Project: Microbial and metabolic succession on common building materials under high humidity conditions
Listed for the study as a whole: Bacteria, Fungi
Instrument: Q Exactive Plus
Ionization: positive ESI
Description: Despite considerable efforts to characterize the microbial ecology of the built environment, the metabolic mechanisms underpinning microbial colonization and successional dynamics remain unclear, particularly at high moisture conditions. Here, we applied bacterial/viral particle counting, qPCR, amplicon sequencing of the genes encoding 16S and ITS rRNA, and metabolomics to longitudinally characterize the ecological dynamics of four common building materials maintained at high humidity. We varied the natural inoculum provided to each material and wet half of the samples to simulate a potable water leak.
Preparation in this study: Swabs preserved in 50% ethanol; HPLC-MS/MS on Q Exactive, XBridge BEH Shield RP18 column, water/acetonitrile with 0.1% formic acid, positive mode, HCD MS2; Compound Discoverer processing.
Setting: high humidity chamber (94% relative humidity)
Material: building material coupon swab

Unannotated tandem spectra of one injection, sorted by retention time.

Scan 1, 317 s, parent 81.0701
79.0547:62 81.0703:100

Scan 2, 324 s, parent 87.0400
56.9655:17 59.0497:81 60.0813:22 70.0656:100

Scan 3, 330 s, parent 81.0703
51.9920:5 72.9643:7 79.0546:75 81.0703:100

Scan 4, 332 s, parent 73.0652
55.0548:62 56.0502:16 58.0186:8 66.7830:8 66.9784:8 73.0654:100

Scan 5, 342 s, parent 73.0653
55.0549:40 57.2250:17 60.2637:18 62.5784:15 65.9364:17 69.9826:16 73.0653:100

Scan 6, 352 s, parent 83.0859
55.0550:100 71.0294:13

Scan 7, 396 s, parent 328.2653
75.0266:52 93.0369:21 98.9844:100 113.9335:2 117.0733:10 174.9924:3 208.8842:3 236.8781:8 246.8622:8 264.8738:13 286.2196:4 301.2545:2 304.2300:8

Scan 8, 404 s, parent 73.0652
54.4176:8 55.0550:32 56.0502:14 59.1545:6 67.1545:6 73.0654:100

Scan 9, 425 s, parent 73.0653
52.2547:6 55.0549:44 56.0502:11 57.0340:8 73.0654:100

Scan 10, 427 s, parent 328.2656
72.9195:3 75.0266:45 93.0370:19 98.9844:100 117.0728:4 148.8165:4 207.0317:4 236.8788:4 246.8625:3 264.8726:13 304.2286:3

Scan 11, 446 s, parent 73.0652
55.0549:19 56.0501:24 58.9710:12 60.2652:11 64.0241:11 73.0653:100

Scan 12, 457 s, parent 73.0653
55.0549:16 55.3546:9 64.7388:8 66.8905:9 73.0653:100

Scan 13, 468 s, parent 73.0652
51.4984:13 55.7125:12 56.0502:16 63.9952:14 64.9923:15 73.0654:100

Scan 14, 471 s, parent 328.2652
59.0498:2 75.0266:55 93.0369:19 95.0493:2 98.9843:100 114.0917:3 117.0733:9 135.0807:2 137.0599:2 174.9922:2 286.2185:4 304.2301:10

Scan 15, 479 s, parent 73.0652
51.4951:11 54.7395:10 55.0551:15 56.0502:13 73.0654:100

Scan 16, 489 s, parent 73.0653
52.5605:18 55.7827:21 66.8565:24 73.0654:100

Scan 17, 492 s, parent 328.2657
75.0265:95 93.0369:36 97.0651:2 98.9844:100 114.0915:2 117.0729:20 123.0810:2 127.1116:2 133.1013:2 137.0594:35 149.0597:3 163.0754:3 163.1123:2 175.0751:4 207.1015:3 247.0746:2 251.1062:3 268.2627:19 279.1018:6 286.2193:11 304.2287:12 305.2309:3

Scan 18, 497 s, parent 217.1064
55.0550:8 67.0547:4 69.0704:70 83.0495:18 83.0861:4 89.0601:13 95.0860:4 96.9611:4 101.0598:9 111.0441:59 111.1169:35 128.9505:4 129.0547:4 129.0700:12 155.0699:100 157.9665:4 173.0805:85 174.0843:3 181.1223:4 199.0759:5 199.0955:8 217.1053:71

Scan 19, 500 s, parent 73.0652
56.0501:15 70.4127:18 73.0651:100

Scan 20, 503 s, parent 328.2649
75.0266:100 76.0261:3 93.0370:33 98.9844:60 117.0731:21 283.1687:3 286.2191:10 304.2296:18

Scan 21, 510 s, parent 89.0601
61.0291:27 72.0450:100 72.0814:11

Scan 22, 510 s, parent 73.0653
50.4050:12 50.6529:14 55.0547:20 55.9426:15 56.3702:13 60.2648:16 60.8075:15 65.0569:14 65.5194:14 73.0653:100

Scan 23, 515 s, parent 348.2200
75.0266:3 203.1063:23 204.1097:2 285.1845:3 305.2321:2 313.1787:5 331.1896:100 332.1928:15

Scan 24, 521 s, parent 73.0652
50.6018:15 50.6375:25 58.4476:18 70.0095:23 70.9209:19 73.0652:100

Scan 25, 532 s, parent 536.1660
67.0329:5 73.0470:10 80.0546:6 90.0248:7 125.0959:7 149.0449:43 167.0558:30 223.0610:8 281.0488:45 299.0609:100 344.9751:13 355.0541:7 371.1250:8 415.0387:9

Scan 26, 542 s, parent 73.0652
53.6893:9 53.8326:11 55.0549:14 56.0502:14 63.3057:10 73.0653:100

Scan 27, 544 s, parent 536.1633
72.9192:6 73.0473:13 80.0018:5 95.8624:7 149.0450:37 158.8410:6 159.0145:6 167.0549:13 281.0521:42 299.0613:100 300.0642:7 344.9766:15 415.0398:11 455.7470:9 461.7777:7

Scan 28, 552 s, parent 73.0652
50.6384:10 54.3520:8 57.0706:10 73.0653:100

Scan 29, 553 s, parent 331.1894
67.0549:20 75.0268:21 77.0235:33 79.0550:20 81.0704:26 91.0547:82 93.0704:22 95.0859:27 98.9845:69 107.0858:11 109.1017:36 121.1013:12 147.0805:12 149.0232:40 155.1067:11 197.1327:21 203.1064:100 225.1275:11 267.1727:36 285.1843:80 286.1887:11 331.1880:65

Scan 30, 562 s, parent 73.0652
50.6386:16 54.3825:14 56.1540:12 73.0652:100

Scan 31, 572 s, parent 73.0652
51.5294:18 60.0448:22 60.2637:22 63.8964:20 69.3511:20 73.0654:100

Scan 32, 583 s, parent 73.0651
51.3816:9 51.4975:13 54.1561:9 54.5891:9 56.0502:12 57.0705:13 60.3223:10 60.3458:10 63.6765:9 65.1976:10 71.4471:10 73.0653:100

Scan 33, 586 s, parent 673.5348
75.0266:100 93.0369:31 117.0730:44 286.2182:16 304.2290:26 305.2322:4 311.1634:6 328.2656:12 360.2358:2

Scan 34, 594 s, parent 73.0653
53.2318:12 53.4156:18 64.9112:15 73.0652:100

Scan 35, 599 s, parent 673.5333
75.0266:100 93.0369:29 117.0730:47 286.2188:18 304.2292:23 328.2640:11

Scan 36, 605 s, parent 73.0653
57.6744:10 64.0535:10 73.0654:100

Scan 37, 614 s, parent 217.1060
55.0551:4 69.0704:28 83.0495:15 101.0601:5 111.0439:27 111.1171:17 113.9350:4 129.0544:3 129.0701:14 135.9267:6 155.0698:76 173.0803:72 199.0960:4 217.1050:100

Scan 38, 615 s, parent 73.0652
51.4975:18 54.1474:15 56.0499:18 61.8712:14 67.5766:15 73.0653:100

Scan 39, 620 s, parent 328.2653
75.0266:100 76.0261:2 93.0370:34 98.9844:4 117.0730:20 187.1114:43 213.1269:2 227.1426:4 242.2291:2 269.1891:6 286.2189:10 304.2294:18 305.2318:3

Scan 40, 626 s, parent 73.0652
50.6375:15 53.4166:17 54.2450:16 55.0550:17 56.0501:23 61.7975:15 73.0652:100

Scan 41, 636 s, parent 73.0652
53.1091:16 58.2753:18 58.8696:19 60.2637:18 70.8882:19 73.0652:100

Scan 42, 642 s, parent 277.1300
105.0185:5 111.0079:2 115.0390:21 129.0181:18 133.0496:12 139.0023:2 157.0492:100 158.0530:6 185.0441:2 191.0205:2

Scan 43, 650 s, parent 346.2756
75.0266:100 76.0260:3 93.0369:24 117.0730:21 230.2110:4 242.2292:5 260.2397:3 286.2187:48 287.2214:7 304.2291:45 305.2315:8

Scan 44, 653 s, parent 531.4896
50.0211:6 75.0264:31 88.8794:7 90.0256:7 93.0371:10 105.0005:6 114.9630:6 133.0405:7 156.8795:9 160.8150:7 185.1129:9 186.2211:100 232.9877:7 416.1760:9 417.8297:8 463.4760:10 501.2625:9

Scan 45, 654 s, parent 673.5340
75.0266:100 76.0261:2 93.0369:29 117.0730:39 267.1218:4 286.2190:13 304.2294:23 305.2327:3 323.1833:5 328.2652:10 360.2379:3

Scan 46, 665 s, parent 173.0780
67.0546:7 72.8942:6 109.1013:12 118.1319:6 148.8162:6 173.0785:100

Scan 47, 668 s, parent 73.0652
73.0654:100

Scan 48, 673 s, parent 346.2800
75.0266:100 76.0262:3 93.0370:23 117.0730:30 230.2119:3 242.2295:3 286.2188:63 287.2203:8 304.2292:70 305.2324:10

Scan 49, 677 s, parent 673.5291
75.0266:100 93.0368:29 107.9117:2 117.0728:39 258.2890:2 286.2195:14 291.6912:3 304.2298:24 305.2332:3 328.2658:13 360.2386:3 430.2668:4 455.7359:3

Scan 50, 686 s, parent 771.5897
75.0266:3 113.9348:2 149.0444:29 167.0555:14 286.2194:3 304.2306:2 328.2655:11 360.2369:100 361.2402:10 455.7482:3 713.9464:2

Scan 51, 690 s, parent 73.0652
52.3691:34 55.1255:34 60.2637:31 73.0653:100

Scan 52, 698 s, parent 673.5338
75.0266:100 93.0370:31 93.0773:3 113.9380:4 117.0728:47 286.2197:16 304.2300:23 305.2293:4 328.2657:7 621.4629:4 655.0780:4

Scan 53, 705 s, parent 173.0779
63.9321:6 68.9482:6 131.0855:10 173.0780:100

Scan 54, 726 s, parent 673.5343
75.0266:100 93.0370:33 117.0729:39 194.0795:2 286.2201:13 302.7879:2 304.2300:26 328.2657:13 360.2373:4 395.9733:2 424.8997:2 437.5025:2 571.2140:3

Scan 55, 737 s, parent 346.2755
75.0266:100 76.0261:4 93.0369:34 117.0731:24 230.2112:4 242.2290:4 260.2401:3 286.2190:39 287.2213:7 304.2295:64 305.2320:11

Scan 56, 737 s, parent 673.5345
72.9189:3 75.0266:100 76.0260:2 92.9347:2 93.0370:32 93.8708:2 117.0730:51 123.0281:2 148.8131:3 149.0447:3 179.9584:3 203.0133:3 286.2202:13 287.2201:2 304.2287:29 328.2672:10 360.2396:9 622.9923:3

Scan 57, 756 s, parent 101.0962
59.0609:100 63.9488:21 66.8879:24 74.0970:92

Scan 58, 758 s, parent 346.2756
75.0265:100 76.0261:3 93.0368:33 117.0730:25 230.2108:5 242.2288:4 260.2404:3 286.2186:42 287.2207:6 304.2292:68 305.2316:11

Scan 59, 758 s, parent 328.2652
75.0265:100 76.0261:3 93.0369:36 98.9844:4 117.0729:24 242.2291:3 286.2183:13 304.2291:18 305.2310:3

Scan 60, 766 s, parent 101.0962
59.0610:93 72.0809:16 74.0969:100
